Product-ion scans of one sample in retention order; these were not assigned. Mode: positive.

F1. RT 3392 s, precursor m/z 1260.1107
95.086   0.06
109.102   0.03
123.117   0.02
135.117   0.02
147.117   0.02
157.101   0.02
159.117   0.02
175.112   0.04
253.195   0.02
365.321   0.07
383.331   0.14
399.326   0.02
401.342   1.00
402.346   0.14

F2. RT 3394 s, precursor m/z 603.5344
67.055   0.54
69.071   0.67
79.055   0.17
81.071   0.86
83.086   0.65
93.070   0.25
95.086   1.00
97.102   0.54
107.086   0.21
109.102   0.58
111.117   0.19
121.102   0.51
135.117   0.51
149.133   0.24

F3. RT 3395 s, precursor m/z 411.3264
57.071   0.14
69.071   1.00
81.071   0.16
83.086   0.38
93.071   0.16
95.086   0.15
107.086   0.21
117.070   0.19
135.081   0.48
135.117   0.16
191.107   0.22
367.300   0.15
393.316   0.20
411.327   0.26

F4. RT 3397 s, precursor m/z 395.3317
57.071   0.08
69.071   1.00
81.071   0.08
83.086   0.35
125.133   0.08
157.101   0.07
199.148   0.09
211.148   0.14
213.164   0.09
251.180   0.17
253.195   0.12
293.226   0.10
377.320   0.12
395.331   0.09

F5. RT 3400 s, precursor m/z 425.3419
57.071   0.12
67.055   0.09
69.071   1.00
81.071   0.21
83.086   0.81
95.086   0.18
97.102   0.13
107.086   0.08
109.102   0.21
123.117   0.15
135.117   0.09
191.107   0.10
239.143   0.12
425.342   0.36

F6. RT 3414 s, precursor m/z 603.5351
67.055   0.54
69.071   0.65
81.071   0.82
83.086   0.64
93.071   0.25
95.086   1.00
97.102   0.56
107.086   0.19
109.102   0.54
121.102   0.56
123.117   0.18
135.117   0.48
149.133   0.24
265.253   0.19

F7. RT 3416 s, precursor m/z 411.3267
57.071   0.13
69.071   1.00
81.071   0.17
83.086   0.47
95.086   0.21
107.086   0.22
109.102   0.16
135.081   0.33
135.117   0.13
173.096   0.20
175.112   0.17
191.107   0.39
393.316   0.25
411.327   0.43

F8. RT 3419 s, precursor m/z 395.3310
57.071   0.11
69.071   1.00
81.071   0.07
83.086   0.34
109.102   0.07
125.133   0.08
199.148   0.09
211.148   0.12
213.164   0.07
251.180   0.17
253.195   0.11
293.227   0.08
377.321   0.11
395.331   0.08

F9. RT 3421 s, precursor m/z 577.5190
57.071   0.31
67.055   0.43
69.071   0.48
71.086   0.38
81.071   0.70
83.086   0.56
85.102   0.28
95.086   1.00
97.102   0.42
109.102   0.59
119.086   0.26
121.102   0.29
135.117   0.25
173.133   0.39

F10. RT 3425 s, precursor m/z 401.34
57.071   0.05
59.061   0.06
81.071   0.13
83.086   0.05
95.086   0.17
107.086   0.04
109.102   0.10
123.117   0.04
159.117   0.05
173.133   0.04
175.112   0.09
365.321   0.13
383.331   0.24
401.342   1.00

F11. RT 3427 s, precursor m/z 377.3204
57.071   0.12
69.071   1.00
81.071   0.21
83.086   0.33
109.102   0.13
157.101   0.49
159.117   0.43
171.117   0.14
183.117   0.12
197.133   0.11
251.180   0.25
252.187   0.13
253.195   0.17
377.320   1.00

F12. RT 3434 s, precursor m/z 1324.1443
95.086   0.02
109.101   0.02
121.102   0.02
135.117   0.02
251.180   0.07
252.184   0.03
253.195   0.05
293.227   0.05
294.229   0.02
377.320   0.30
378.324   0.20
379.327   0.04
439.358   1.00
440.362   0.17

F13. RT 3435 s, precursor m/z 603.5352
55.055   0.20
67.055   0.58
69.071   0.68
81.071   0.87
83.086   0.68
93.071   0.25
95.086   1.00
97.102   0.56
107.086   0.22
109.102   0.59
111.117   0.19
121.102   0.58
135.117   0.51
149.133   0.22

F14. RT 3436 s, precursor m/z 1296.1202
95.086   0.05
109.102   0.05
125.133   0.05
183.117   0.06
251.180   0.17
252.188   0.05
253.196   0.11
293.226   0.15
323.128   0.08
377.320   1.00
378.324   0.15
391.192   0.06
391.336   0.05
392.195   0.05

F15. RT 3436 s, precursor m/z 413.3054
57.071   0.15
69.071   1.00
81.071   0.25
83.086   0.44
95.086   0.29
107.086   0.19
109.065   0.19
109.102   0.17
119.086   0.14
151.076   0.16
161.096   0.25
187.148   0.15
215.144   0.17
285.222   0.21

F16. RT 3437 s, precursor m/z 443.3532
69.071   1.00
81.071   0.45
83.086   0.98
95.086   0.41
97.102   0.24
109.102   0.31
121.102   0.32
135.117   0.23
163.148   0.21
189.164   0.27
191.107   0.27
203.180   0.23
207.175   0.29
407.332   0.21

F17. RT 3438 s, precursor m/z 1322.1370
125.133   0.04
157.102   0.03
183.117   0.06
211.148   0.03
251.180   0.18
252.188   0.06
253.195   0.16
283.243   0.03
293.227   0.15
297.258   0.03
307.242   0.04
377.320   1.00
378.324   0.15
439.359   0.03

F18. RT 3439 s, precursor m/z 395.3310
57.071   0.11
69.071   1.00
81.071   0.07
83.086   0.34
125.133   0.08
199.149   0.10
211.149   0.15
213.164   0.07
251.180   0.16
253.196   0.12
269.190   0.08
293.227   0.10
377.321   0.11
395.332   0.08

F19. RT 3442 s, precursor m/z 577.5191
55.055   0.16
57.071   0.45
67.055   0.39
69.071   0.48
71.086   0.45
81.071   0.77
83.086   0.59
85.102   0.29
95.086   1.00
97.102   0.34
109.102   0.55
121.102   0.28
123.117   0.22
135.117   0.30

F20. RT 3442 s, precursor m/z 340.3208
57.071   0.47
67.055   0.29
69.071   0.80
71.086   0.34
81.071   0.47
83.086   0.62
95.086   0.58
97.102   0.58
109.102   0.47
121.102   0.31
123.117   0.31
254.248   1.00
323.129   0.38
340.321   0.62

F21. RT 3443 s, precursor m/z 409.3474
55.055   0.06
57.071   0.08
69.071   0.89
70.074   0.04
81.071   0.11
83.086   1.00
84.090   0.06
95.086   0.03
97.102   0.08
199.149   0.05
211.148   0.05
267.175   0.03
391.336   0.04
409.348   0.03

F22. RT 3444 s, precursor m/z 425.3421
57.071   0.12
69.071   1.00
81.071   0.22
83.086   0.71
95.086   0.23
97.102   0.20
109.102   0.22
121.102   0.15
135.117   0.13
149.133   0.12
173.096   0.16
175.112   0.13
407.331   0.15
425.342   0.35

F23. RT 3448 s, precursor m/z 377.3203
57.071   0.10
69.071   1.00
81.071   0.18
83.086   0.32
157.101   0.19
159.117   0.12
171.117   0.09
183.117   0.11
199.148   0.09
211.149   0.09
251.180   0.26
252.188   0.18
253.196   0.14
377.321   0.47

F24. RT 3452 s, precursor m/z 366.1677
69.071   0.02
81.071   0.02
95.086   0.02
97.102   0.02
119.086   0.04
145.101   0.02
148.991   0.02
166.048   1.00
167.051   0.04
173.133   0.06
201.128   0.04
202.793   0.02
223.110   0.05
366.168   0.59

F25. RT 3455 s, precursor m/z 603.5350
67.055   0.55
69.071   0.74
79.055   0.20
81.071   0.86
83.086   0.71
93.070   0.24
95.086   1.00
97.102   0.58
109.102   0.60
111.117   0.20
121.102   0.60
123.117   0.22
135.117   0.57
149.133   0.24

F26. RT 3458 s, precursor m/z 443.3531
69.071   1.00
81.071   0.39
83.086   0.98
95.086   0.21
97.102   0.23
109.102   0.18
121.102   0.25
135.117   0.20
149.133   0.16
175.112   0.25
191.107   0.29
407.332   0.28
425.342   0.21
443.353   0.17

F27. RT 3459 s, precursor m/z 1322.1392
107.086   0.03
125.133   0.05
157.101   0.03
183.117   0.06
251.179   0.16
252.185   0.06
253.195   0.13
254.199   0.02
283.242   0.02
293.227   0.13
294.230   0.05
377.320   1.00
378.324   0.32
439.357   0.02

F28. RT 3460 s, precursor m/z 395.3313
57.071   0.10
69.071   1.00
81.071   0.09
83.086   0.32
95.086   0.07
109.102   0.06
199.148   0.08
211.148   0.13
213.164   0.07
251.180   0.14
253.195   0.11
293.227   0.09
377.321   0.13
395.332   0.07

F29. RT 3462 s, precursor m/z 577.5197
57.071   0.34
67.055   0.43
69.071   0.46
71.086   0.39
81.071   0.70
83.086   0.56
85.102   0.27
93.071   0.13
95.086   1.00
97.102   0.40
109.102   0.53
121.102   0.26
123.117   0.21
135.117   0.23

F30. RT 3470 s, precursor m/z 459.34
95.086   0.55
107.086   0.33
109.102   0.49
119.086   0.32
121.102   0.33
123.117   0.31
147.117   0.29
161.133   0.28
177.164   0.41
187.148   0.59
189.164   1.00
217.195   0.50
391.336   0.32
405.353   0.29

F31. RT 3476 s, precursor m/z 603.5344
67.055   0.54
69.071   0.69
81.071   0.84
83.086   0.66
93.070   0.26
95.086   1.00
97.102   0.55
107.086   0.19
109.102   0.54
121.102   0.53
123.117   0.17
135.117   0.53
149.133   0.24
265.253   0.17

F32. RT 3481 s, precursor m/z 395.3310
57.071   0.15
69.071   1.00
81.071   0.08
83.086   0.33
125.133   0.08
199.148   0.10
211.148   0.14
251.180   0.15
253.195   0.10
269.191   0.08
293.227   0.08
311.237   0.07
377.321   0.08
395.333   0.08

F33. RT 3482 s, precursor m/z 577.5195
57.071   0.40
67.055   0.46
69.071   0.50
71.086   0.37
81.071   0.84
83.086   0.60
85.102   0.31
95.086   1.00
97.102   0.45
109.102   0.66
121.102   0.29
123.117   0.24
135.117   0.26
577.519   0.17

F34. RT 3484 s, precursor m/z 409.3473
55.055   0.06
57.071   0.09
69.071   1.00
81.071   0.13
83.086   1.00
95.086   0.05
97.102   0.08
199.148   0.04
211.148   0.07
323.128   0.16
324.131   0.04
335.128   0.13
349.144   0.04
391.191   0.08

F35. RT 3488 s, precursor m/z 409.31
55.055   0.09
57.071   0.08
69.071   1.00
81.071   0.10
83.086   0.98
97.102   0.06
211.148   0.05
267.175   0.05
323.128   0.27
324.131   0.06
335.127   0.16
349.143   0.05
391.192   0.12
409.310   0.06

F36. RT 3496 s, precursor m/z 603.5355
55.055   0.20
67.055   0.59
69.071   0.72
81.071   0.86
83.086   0.65
93.070   0.24
95.086   1.00
97.102   0.55
107.086   0.20
109.102   0.60
111.117   0.21
121.102   0.51
135.117   0.57
149.133   0.23

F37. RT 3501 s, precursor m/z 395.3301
57.071   0.11
69.071   1.00
81.071   0.08
83.086   0.33
95.086   0.08
125.133   0.08
159.117   0.08
199.148   0.10
211.148   0.12
213.164   0.09
251.180   0.15
253.195   0.13
293.227   0.09
377.321   0.08

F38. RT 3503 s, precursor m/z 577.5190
57.071   0.38
67.055   0.40
69.071   0.46
71.086   0.39
81.071   0.72
83.086   0.54
85.102   0.30
93.070   0.17
95.086   1.00
97.102   0.45
109.102   0.56
121.102   0.28
123.117   0.20
135.117   0.26

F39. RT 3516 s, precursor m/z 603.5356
55.055   0.20
67.055   0.52
69.071   0.62
81.071   0.82
83.086   0.61
93.071   0.21
95.086   1.00
97.102   0.52
109.102   0.46
111.117   0.21
121.102   0.52
123.117   0.22
135.117   0.44
149.133   0.26

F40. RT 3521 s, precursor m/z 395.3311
57.071   0.11
69.071   1.00
81.071   0.08
83.086   0.32
109.102   0.06
125.133   0.07
199.148   0.11
211.148   0.12
213.164   0.06
251.180   0.16
253.195   0.12
293.226   0.08
377.321   0.08
395.332   0.09

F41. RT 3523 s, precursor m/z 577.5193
57.071   0.36
67.055   0.45
69.071   0.43
71.086   0.36
81.071   0.75
83.086   0.56
85.102   0.24
95.086   1.00
97.102   0.43
109.102   0.62
121.102   0.26
123.117   0.20
135.117   0.25
577.521   0.16

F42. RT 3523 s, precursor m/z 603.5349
55.055   0.19
67.055   0.48
69.071   0.71
79.055   0.20
81.071   0.77
83.086   0.57
93.071   0.23
95.086   1.00
96.090   0.23
97.102   0.51
109.102   0.48
121.102   0.46
122.105   0.18
135.117   0.38

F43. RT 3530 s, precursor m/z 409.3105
57.071   0.16
69.071   1.00
81.071   0.13
83.086   0.77
163.148   0.11
265.159   0.13
266.167   0.15
267.175   0.75
323.128   0.41
335.128   0.29
349.143   0.14
391.190   0.19
391.300   0.51
392.303   0.10

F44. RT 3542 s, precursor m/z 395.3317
57.071   0.09
69.071   1.00
81.071   0.05
83.086   0.39
109.102   0.10
114.071   0.04
202.797   0.06
211.149   0.05
237.164   0.05
251.180   0.11
253.195   0.11
292.026   0.05
311.236   0.05
395.332   0.13

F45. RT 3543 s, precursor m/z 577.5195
57.071   0.40
67.055   0.36
69.071   0.48
71.086   0.37
81.071   0.66
83.086   0.54
85.102   0.21
95.086   1.00
97.102   0.37
109.102   0.52
121.102   0.30
123.117   0.20
135.117   0.25
265.253   0.16

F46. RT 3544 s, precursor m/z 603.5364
67.055   0.52
69.071   0.64
81.071   0.82
83.086   0.70
93.070   0.27
95.086   1.00
97.102   0.54
107.086   0.20
109.102   0.56
111.117   0.19
121.101   0.63
123.117   0.18
135.117   0.52
149.133   0.22

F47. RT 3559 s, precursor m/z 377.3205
57.071   0.12
69.071   1.00
81.071   0.15
83.086   0.31
95.086   0.10
109.102   0.10
157.101   0.26
159.117   0.21
183.117   0.11
211.149   0.10
251.180   0.22
252.188   0.12
253.196   0.16
377.321   0.53

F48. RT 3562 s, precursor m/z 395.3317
57.071   0.15
69.071   1.00
81.071   0.09
83.086   0.38
95.086   0.08
109.102   0.08
199.148   0.09
211.148   0.12
213.164   0.07
251.180   0.18
253.195   0.12
293.227   0.09
377.321   0.11
395.331   0.09

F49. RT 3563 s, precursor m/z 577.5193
55.055   0.15
57.071   0.36
67.055   0.46
69.071   0.47
71.086   0.37
81.071   0.77
83.086   0.58
85.102   0.25
95.086   1.00
97.102   0.41
109.102   0.55
121.102   0.29
123.117   0.26
135.117   0.24

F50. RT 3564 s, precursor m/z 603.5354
67.055   0.52
69.071   0.66
81.071   0.85
83.086   0.69
93.070   0.24
95.086   1.00
97.102   0.54
107.086   0.21
109.102   0.58
121.102   0.54
123.117   0.18
135.117   0.52
149.133   0.24
265.253   0.17

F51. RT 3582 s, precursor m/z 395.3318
57.071   0.13
69.071   1.00
81.071   0.08
83.086   0.32
109.102   0.08
125.133   0.08
199.148   0.10
211.148   0.12
251.180   0.16
253.195   0.12
269.190   0.07
293.226   0.09
377.321   0.12
395.331   0.08

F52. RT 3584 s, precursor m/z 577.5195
57.071   0.31
67.055   0.39
69.071   0.46
71.086   0.38
81.071   0.72
83.086   0.55
85.102   0.26
95.086   1.00
97.102   0.40
109.102   0.53
121.102   0.26
123.117   0.20
135.117   0.28
577.520   0.15

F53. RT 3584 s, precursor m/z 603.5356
67.055   0.54
69.071   0.71
81.071   0.90
83.086   0.73
93.071   0.26
95.086   1.00
97.102   0.56
107.086   0.22
109.102   0.57
111.117   0.19
121.102   0.59
123.117   0.21
135.117   0.54
149.133   0.25

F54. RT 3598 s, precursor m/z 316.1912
70.066   0.03
116.071   0.05
119.086   0.56
120.089   0.04
131.086   0.19
145.102   0.06
159.081   0.03
172.089   0.05
173.097   0.19
173.133   1.00
174.136   0.10
183.117   0.04
201.128   0.80
202.131   0.10

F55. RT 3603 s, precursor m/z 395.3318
57.071   0.13
69.071   1.00
81.071   0.07
83.086   0.34
95.086   0.07
125.133   0.07
199.148   0.09
211.148   0.14
213.164   0.09
251.180   0.19
253.196   0.11
293.227   0.09
377.320   0.12
395.332   0.08

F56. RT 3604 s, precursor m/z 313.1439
57.071   0.02
71.086   0.02
81.071   0.01
91.055   1.00
92.058   0.04
95.086   0.02
119.086   0.05
131.086   0.03
149.024   0.42
150.027   0.03
173.096   0.02
173.133   0.10
201.128   0.07

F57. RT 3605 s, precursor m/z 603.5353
67.055   0.50
69.071   0.73
81.071   0.84
83.086   0.64
93.071   0.24
95.086   1.00
97.102   0.55
107.086   0.20
109.102   0.52
121.102   0.53
123.117   0.19
135.117   0.50
149.133   0.23
265.253   0.17

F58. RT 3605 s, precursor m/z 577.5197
57.071   0.35
67.055   0.45
69.071   0.47
71.086   0.41
81.071   0.75
83.086   0.57
85.102   0.25
93.070   0.14
95.086   1.00
97.102   0.39
109.102   0.54
121.102   0.27
123.117   0.22
135.117   0.23

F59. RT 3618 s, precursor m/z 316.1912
70.066   0.03
116.071   0.05
119.086   0.57
120.089   0.04
131.086   0.19
145.101   0.06
159.081   0.03
172.088   0.04
173.096   0.16
173.133   1.00
174.136   0.10
183.117   0.04
201.128   0.81
202.131   0.09

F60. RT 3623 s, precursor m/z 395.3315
57.071   0.10
69.071   1.00
81.071   0.08
83.086   0.34
109.102   0.07
125.133   0.07
199.148   0.10
211.148   0.13
213.164   0.08
251.180   0.17
253.195   0.12
293.227   0.09
377.321   0.09
395.331   0.08

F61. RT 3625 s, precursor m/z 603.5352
67.055   0.58
69.071   0.68
81.071   0.90
83.086   0.70
93.071   0.23
95.086   1.00
97.102   0.55
107.086   0.20
109.102   0.58
121.102   0.53
123.117   0.18
135.117   0.49
149.133   0.24
265.253   0.19

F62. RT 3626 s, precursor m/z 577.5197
57.071   0.35
67.055   0.45
69.071   0.50
71.086   0.45
81.071   0.77
83.086   0.61
85.102   0.32
95.086   1.00
97.102   0.43
109.102   0.63
121.102   0.28
123.117   0.21
135.117   0.29
577.519   0.17

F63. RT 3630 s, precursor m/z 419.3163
57.071   0.22
71.086   0.52
72.090   0.01
73.006   0.02
74.097   0.02
85.102   0.29
95.086   0.02
114.073   0.01
148.991   0.01
149.024   1.00
150.027   0.05
167.034   0.01
202.800   0.01
292.027   0.04

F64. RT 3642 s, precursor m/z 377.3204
57.071   0.14
69.071   1.00
81.071   0.17
83.086   0.33
157.101   0.29
159.117   0.15
183.117   0.14
199.149   0.10
211.149   0.11
251.180   0.24
252.188   0.15
253.195   0.14
293.226   0.12
377.321   0.47

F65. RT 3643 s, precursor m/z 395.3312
57.071   0.09
69.071   1.00
81.071   0.08
83.086   0.34
125.133   0.08
199.149   0.11
211.148   0.13
213.164   0.07
251.180   0.18
253.195   0.13
269.190   0.07
293.227   0.08
377.321   0.10
395.332   0.08

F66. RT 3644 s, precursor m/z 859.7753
67.055   0.41
69.071   0.44
71.086   0.28
81.071   0.74
83.086   0.57
95.086   1.00
97.102   0.45
109.102   0.54
121.102   0.37
123.117   0.26
135.117   0.32
149.133   0.20
265.253   0.31
577.519   0.37

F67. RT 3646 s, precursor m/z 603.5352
67.055   0.53
69.071   0.66
81.071   0.78
83.086   0.63
93.070   0.25
95.086   1.00
97.102   0.54
107.086   0.19
109.102   0.52
111.117   0.18
121.102   0.51
123.117   0.20
135.117   0.50
149.133   0.25

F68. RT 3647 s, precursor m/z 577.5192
57.071   0.37
67.055   0.43
69.071   0.48
71.086   0.43
81.071   0.68
83.086   0.55
85.102   0.25
95.086   1.00
97.102   0.43
109.102   0.57
111.117   0.13
121.102   0.28
123.117   0.21
135.117   0.27

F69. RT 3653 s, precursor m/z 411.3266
57.071   0.20
69.071   1.00
81.071   0.27
83.086   0.36
93.071   0.12
95.086   0.22
107.086   0.15
109.102   0.26
173.097   0.13
175.112   0.14
191.107   0.20
287.201   0.12
393.316   0.12
411.326   0.32

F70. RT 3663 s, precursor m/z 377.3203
57.071   0.13
69.071   1.00
81.071   0.21
83.086   0.32
109.102   0.10
157.102   0.26
159.117   0.20
171.117   0.09
183.117   0.11
211.149   0.10
251.180   0.23
252.188   0.15
253.195   0.18
377.321   0.60

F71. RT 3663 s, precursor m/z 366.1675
95.086   0.01
119.086   0.05
131.086   0.03
148.993   0.01
166.048   1.00
167.051   0.04
173.096   0.01
173.133   0.08
201.128   0.06
223.110   0.08
292.028   0.01
299.111   0.01
366.168   0.64

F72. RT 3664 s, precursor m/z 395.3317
57.071   0.10
69.071   1.00
81.071   0.08
83.086   0.34
109.102   0.07
125.133   0.08
199.148   0.10
211.148   0.13
213.164   0.08
251.180   0.18
253.195   0.12
293.227   0.09
377.321   0.08
395.332   0.08

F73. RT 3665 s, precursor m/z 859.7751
67.055   0.40
69.071   0.45
71.086   0.25
81.071   0.73
83.086   0.54
95.086   1.00
97.102   0.41
109.102   0.53
121.102   0.33
123.117   0.23
135.117   0.28
265.253   0.25
577.520   0.38
603.534   0.17

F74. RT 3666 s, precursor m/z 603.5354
67.055   0.54
69.071   0.59
81.071   0.74
83.086   0.62
93.070   0.25
95.086   1.00
97.102   0.47
107.086   0.22
109.102   0.50
111.117   0.16
121.102   0.53
123.117   0.18
135.117   0.44
149.133   0.22

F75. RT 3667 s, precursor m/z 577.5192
57.071   0.35
67.055   0.42
69.071   0.47
71.086   0.40
81.071   0.74
83.086   0.61
85.102   0.24
95.086   1.00
97.102   0.41
109.102   0.57
121.102   0.29
123.117   0.23
135.117   0.28
149.133   0.13

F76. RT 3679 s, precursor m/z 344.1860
101.024   0.04
119.086   0.68
120.089   0.04
131.086   0.27
145.101   0.08
163.075   0.11
172.088   0.04
173.096   0.22
173.133   1.00
174.136   0.12
201.128   0.73
202.131   0.04
202.796   0.04
292.022   0.04

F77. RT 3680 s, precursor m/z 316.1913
70.066   0.03
116.071   0.05
119.086   0.60
120.089   0.05
131.086   0.18
145.101   0.05
159.081   0.02
172.088   0.05
173.097   0.18
173.133   1.00
174.136   0.12
183.117   0.04
201.128   0.79
202.131   0.11

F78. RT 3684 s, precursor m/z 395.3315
57.071   0.10
69.071   1.00
81.071   0.08
83.086   0.33
109.102   0.08
125.133   0.06
199.148   0.11
211.149   0.12
213.164   0.07
251.180   0.15
253.195   0.11
293.227   0.09
377.321   0.10
395.332   0.09

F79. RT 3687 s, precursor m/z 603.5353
67.055   0.53
69.071   0.70
81.071   0.82
83.086   0.67
93.070   0.26
95.086   1.00
97.102   0.52
107.086   0.23
109.102   0.57
111.117   0.17
121.102   0.53
123.117   0.19
135.117   0.51
149.133   0.26

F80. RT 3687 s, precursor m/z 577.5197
57.071   0.31
67.055   0.40
69.071   0.45
71.086   0.39
81.071   0.70
83.086   0.55
85.102   0.27
95.086   1.00
97.102   0.37
109.102   0.56
121.101   0.25
123.117   0.21
135.117   0.26
149.133   0.15

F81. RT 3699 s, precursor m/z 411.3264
57.071   0.13
67.055   0.12
69.071   1.00
81.071   0.26
83.086   0.39
95.086   0.28
107.086   0.14
109.102   0.17
121.101   0.14
123.117   0.16
191.107   0.22
269.190   0.14
393.316   0.20
411.328   0.30

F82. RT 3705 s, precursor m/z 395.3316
57.071   0.10
69.071   1.00
81.071   0.08
83.086   0.33
109.102   0.06
125.133   0.08
199.148   0.09
211.148   0.14
213.164   0.07
251.180   0.16
253.195   0.11
293.227   0.10
377.321   0.11
395.331   0.07

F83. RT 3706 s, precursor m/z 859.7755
67.055   0.47
69.071   0.47
71.086   0.25
81.071   0.80
83.086   0.62
95.086   1.00
97.102   0.48
109.102   0.58
121.102   0.37
123.117   0.27
135.117   0.36
149.133   0.19
265.253   0.26
577.520   0.34

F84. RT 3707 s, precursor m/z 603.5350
67.055   0.52
69.071   0.68
81.071   0.86
83.086   0.70
93.071   0.26
95.086   1.00
97.102   0.57
107.086   0.20
109.102   0.55
111.117   0.17
121.102   0.56
123.117   0.20
135.117   0.52
149.133   0.23

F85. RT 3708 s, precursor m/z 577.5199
57.071   0.32
67.055   0.43
69.071   0.48
71.086   0.40
81.071   0.77
83.086   0.61
85.102   0.28
95.086   1.00
97.102   0.41
109.102   0.56
121.102   0.27
123.117   0.23
135.117   0.29
149.133   0.15

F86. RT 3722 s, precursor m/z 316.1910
70.066   0.03
116.071   0.05
119.086   0.59
120.089   0.04
131.086   0.19
145.101   0.06
159.081   0.02
172.088   0.04
173.096   0.18
173.133   1.00
174.136   0.12
183.117   0.03
201.128   0.80
202.131   0.10

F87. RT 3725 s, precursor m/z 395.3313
57.071   0.14
67.055   0.07
69.071   1.00
81.071   0.08
83.086   0.34
109.102   0.08
199.148   0.11
211.148   0.13
251.180   0.17
253.196   0.11
269.190   0.07
293.227   0.08
377.321   0.12
395.331   0.09

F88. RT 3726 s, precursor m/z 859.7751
67.055   0.40
69.071   0.41
71.086   0.26
81.071   0.73
83.086   0.60
95.086   1.00
97.102   0.42
109.102   0.56
121.102   0.37
123.117   0.24
135.117   0.36
149.133   0.18
265.253   0.27
577.519   0.38

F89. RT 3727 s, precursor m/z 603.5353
67.055   0.54
69.071   0.64
79.055   0.17
81.071   0.79
83.086   0.65
93.070   0.23
95.086   1.00
97.102   0.55
107.086   0.19
109.102   0.52
121.101   0.56
123.117   0.17
135.117   0.49
149.133   0.21

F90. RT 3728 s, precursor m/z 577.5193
57.071   0.35
67.055   0.40
69.071   0.43
71.086   0.36
81.071   0.72
83.086   0.59
85.102   0.24
95.086   1.00
97.102   0.44
109.102   0.49
121.102   0.27
123.117   0.20
135.117   0.27
149.133   0.13

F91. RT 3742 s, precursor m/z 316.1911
70.066   0.03
116.071   0.05
119.086   0.59
120.089   0.05
131.086   0.19
145.101   0.05
159.081   0.02
172.088   0.05
173.096   0.18
173.133   1.00
174.136   0.14
183.117   0.04
201.128   0.86
202.131   0.12

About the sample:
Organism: Aspergillus aculeatus
Acquired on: Q Exactive
Study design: Fungal artificial chromosome mass spectrometry (FAC-MS) study in which Aspergillus species extracts are used to detect metabolites from heterologously expressed biosynthetic gene clusters. Runs cover A. aculeatus, A. terreus and A. wentii, four each.
Data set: FAC-MS A terreus
